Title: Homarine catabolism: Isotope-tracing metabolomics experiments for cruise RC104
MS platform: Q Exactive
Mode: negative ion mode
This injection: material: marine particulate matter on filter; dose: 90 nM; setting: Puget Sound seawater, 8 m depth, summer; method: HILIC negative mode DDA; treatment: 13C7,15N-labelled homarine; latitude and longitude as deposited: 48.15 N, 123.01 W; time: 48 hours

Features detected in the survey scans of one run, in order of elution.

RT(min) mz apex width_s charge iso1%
0.06 61.115 9.2e4 6 - -
0.08 105.988 7.6e4 14 - -
0.11 94.964 1.1e5 18 - -
0.11 63.991 2.0e4 14 - -
0.11 134.865 1.7e4 7 - -
0.12 61.001 1.2e5 16 - -
0.12 143.914 2.3e4 18 - -
0.14 101.034 1.6e4 24 - -
0.14 61.016 1.5e4 7 - -
0.16 114.900 2.2e4 14 - -
0.20 123.901 6.5e4 44 - -
0.23 61.115 1.1e5 11 - -
0.23 61.016 3.4e4 21 - -
0.25 61.036 4.3e4 5 - -
0.27 212.018 4.1e4 19 - -
0.27 158.955 1.4e4 90 - -
0.29 162.902 1.9e4 28 - -
0.29 312.011 1.5e4 77 - -
0.37 158.071 1.3e4 20 - -
0.37 123.066 1.3e4 28 - -
0.40 124.050 8.6e4 17 - -
0.40 131.035 5.6e4 26 - -
0.40 135.066 2.9e4 14 - -
0.40 63.991 2.8e4 11 - -
0.40 190.073 1.5e4 13 - -
0.40 94.003 1.4e4 31 - -
0.42 94.040 1.6e4 17 - -
0.42 135.030 1.6e4 16 - -
0.46 212.123 1.6e4 12 - -
0.46 108.038 1.5e4 12 - -
0.49 61.115 8.8e4 7 - -
0.49 211.279 5.0e4 9 - -
0.49 156.056 1.5e4 39 - -
0.51 114.935 1.8e4 10 - -
0.53 141.000 7.5e4 18 - -
0.53 164.034 1.5e4 61 - -
0.53 191.093 1.5e4 15 - -
0.55 157.011 1.4e4 36 - -
0.57 61.115 9.1e4 5 - -
0.62 127.896 1.8e4 27 - -
0.67 61.987 3.5e4 10 - -
0.67 61.014 2.0e4 43 - -
0.67 178.933 1.5e4 78 - -
0.68 61.001 1.0e5 10 - -
0.68 281.248 1.8e4 39 - -
0.68 127.050 1.5e4 83 - -
0.68 94.029 1.4e4 11 - -
0.72 180.925 1.4e4 16 - -
0.75 222.914 1.6e4 15 - -
0.79 61.115 1.0e5 10 - -
0.79 212.874 5.7e4 12 - -
0.79 211.279 5.6e4 17 - -
0.79 121.028 2.3e4 21 - -
0.81 350.870 2.7e4 58 - -
0.81 268.924 1.4e4 41 - -
0.83 141.000 8.1e4 29 - -
0.83 157.051 4.4e4 15 - -
0.83 162.077 1.8e4 27 - -
0.86 211.278 4.1e4 12 - -
0.86 121.028 2.0e4 8 - -
0.86 440.860 1.4e4 51 - -
0.87 212.133 2.9e4 10 - -
0.89 61.001 8.9e4 6 - -
0.91 161.046 1.6e4 27 - -
0.91 119.024 1.4e4 47 - -
0.94 115.039 1.5e4 22 - -
0.94 61.020 1.4e4 26 - -
0.94 147.019 1.3e4 18 - -
0.96 334.896 4.9e4 57 - -
0.96 145.970 1.4e4 11 - -
0.98 400.867 3.6e4 56 - -
0.98 94.028 1.7e4 21 - -
0.98 122.945 1.6e4 13 - -
1.00 61.115 8.2e4 7 - -
1.00 190.894 1.4e4 22 - -
1.02 80.010 9.4e4 170 - -
1.02 244.905 4.8e4 78 - -
1.05 204.912 6.9e4 76 - -
1.05 182.930 2.2e4 42 - -
1.05 236.124 1.9e4 56 - -
1.06 144.974 8.0e4 119 - -
1.06 121.028 2.2e4 10 - -
1.06 250.036 1.4e4 18 - -
1.08 116.024 1.8e4 5 - -
1.08 164.082 1.5e4 27 - -
1.10 310.877 4.2e4 60 - -
1.10 416.841 2.2e4 51 - -
1.10 133.943 1.3e4 56 - -
1.13 150.030 1.5e4 12 - -
1.13 94.003 1.4e4 23 - -
1.15 61.115 8.2e4 7 - -
1.15 166.956 6.9e4 91 - -
1.15 61.017 4.4e4 13 - -
1.15 158.933 1.5e4 36 - -
1.15 337.330 1.4e4 30 - -
1.15 212.237 1.3e4 13 - -
1.17 273.917 1.4e4 16 - -
1.19 294.903 7.7e4 69 - -
1.19 152.045 1.5e4 21 - -
1.19 173.046 1.5e4 42 - -
1.22 212.133 2.9e4 11 - -
1.22 165.040 2.1e4 16 - -
1.22 172.062 2.0e4 32 - -
1.22 94.912 1.4e4 28 - -
1.24 121.028 2.1e4 25 - -
1.26 98.035 1.5e4 25 - -
1.28 211.280 3.5e4 10 - -
1.34 212.019 2.8e4 7 - -
1.34 362.969 1.4e4 19 - -
1.37 315.063 3.4e4 13 - -
1.37 279.127 2.5e4 11 - -
1.37 268.983 1.3e4 18 - -
1.39 301.048 5.2e4 13 - -
1.39 365.060 2.9e4 16 - -
1.39 401.027 1.7e4 23 - -
1.39 156.995 1.5e4 43 - -
1.41 351.045 6.6e4 19 - -
1.41 61.017 3.4e4 7 - -
1.41 287.032 2.5e4 11 - -
1.41 61.014 2.2e4 47 - -
1.41 665.302 1.8e4 24 - -
1.41 387.169 1.6e4 7 - -
1.41 135.030 1.3e4 18 - -
1.44 265.157 1.6e4 75 - -
1.44 373.202 1.5e4 16 - -
1.44 371.077 1.5e4 14 - -
1.46 293.176 1.2e5 29 - -
1.46 317.212 5.6e4 15 - -
1.46 219.085 4.0e4 19 2 42
1.46 237.035 3.3e4 12 - -
1.46 236.096 3.2e4 17 - -
1.46 353.009 2.4e4 10 - -
1.46 255.069 2.2e4 12 - -
1.46 241.053 1.7e4 10 - -
1.46 249.186 1.7e4 15 - -
1.46 273.002 1.6e4 10 - -
1.46 162.077 1.3e4 14 - -
1.46 335.214 1.3e4 12 - -
1.48 61.115 8.6e4 11 - -
1.48 287.165 7.5e4 18 1 26
1.48 329.175 3.0e4 15 - -
1.48 293.212 2.6e4 18 - -
1.48 313.181 2.3e4 17 - -
1.48 309.170 1.5e4 22 - -
1.50 401.087 4.5e4 13 - -
1.50 359.223 3.6e4 21 - -
1.50 125.898 2.5e4 111 - -
1.50 243.175 2.3e4 14 - -
1.50 61.014 1.9e4 30 - -
1.50 156.056 1.7e4 17 - -
1.53 331.191 1.2e5 19 1 22
1.53 197.154 5.6e4 14 - -
1.53 389.181 4.6e4 19 - -
1.53 131.035 4.3e4 10 - -
1.53 269.212 4.0e4 16 - -
1.53 375.166 3.2e4 11 - -
1.53 294.179 2.4e4 23 - -
1.53 315.196 2.2e4 21 - -
1.53 222.157 1.6e4 32 - -
1.53 74.023 1.6e4 23 - -
1.55 162.981 9.7e4 7 - -
1.55 247.133 4.1e4 15 - -
1.55 185.154 3.6e4 19 - -
1.55 323.222 2.0e4 21 - -
1.55 310.210 1.9e4 27 - -
1.55 225.149 1.6e4 14 - -
1.55 209.154 1.3e4 11 - -
1.57 375.217 4.8e4 19 1 29
1.57 118.991 3.7e4 8 - -
1.57 245.154 2.7e4 16 - -
1.57 337.238 2.7e4 15 - -
1.57 319.155 2.6e4 20 - -
1.57 193.123 2.3e4 15 - -
1.57 61.025 2.1e4 35 - -
1.57 241.144 2.0e4 30 - -
1.57 361.165 1.9e4 25 - -
1.57 227.164 1.7e4 19 - -
1.57 236.105 1.6e4 36 - -
1.57 301.144 1.3e4 12 - -
1.59 283.191 1.2e5 19 1 23
1.59 347.186 8.6e4 22 1 25
1.59 88.039 3.7e4 89 - -
1.59 253.144 3.2e4 25 - -
1.59 345.170 2.3e4 33 - -
1.59 229.144 2.0e4 27 - -
1.59 241.180 2.0e4 16 - -
1.59 195.138 1.3e4 7 - -
1.62 281.175 1.2e5 16 1 16
1.62 309.207 7.3e4 26 - -
1.62 321.170 6.7e4 26 - -
1.62 249.032 6.2e4 10 - -
1.62 303.160 5.4e4 20 - -
1.62 249.149 4.5e4 20 - -
1.62 209.094 4.4e4 8 - -
1.62 288.997 3.3e4 19 - -
1.62 235.134 3.1e4 14 - -
1.62 227.038 1.8e4 16 - -
1.62 365.121 1.7e4 7 - -
1.62 134.865 1.6e4 90 - -
1.62 61.004 1.6e4 26 - -
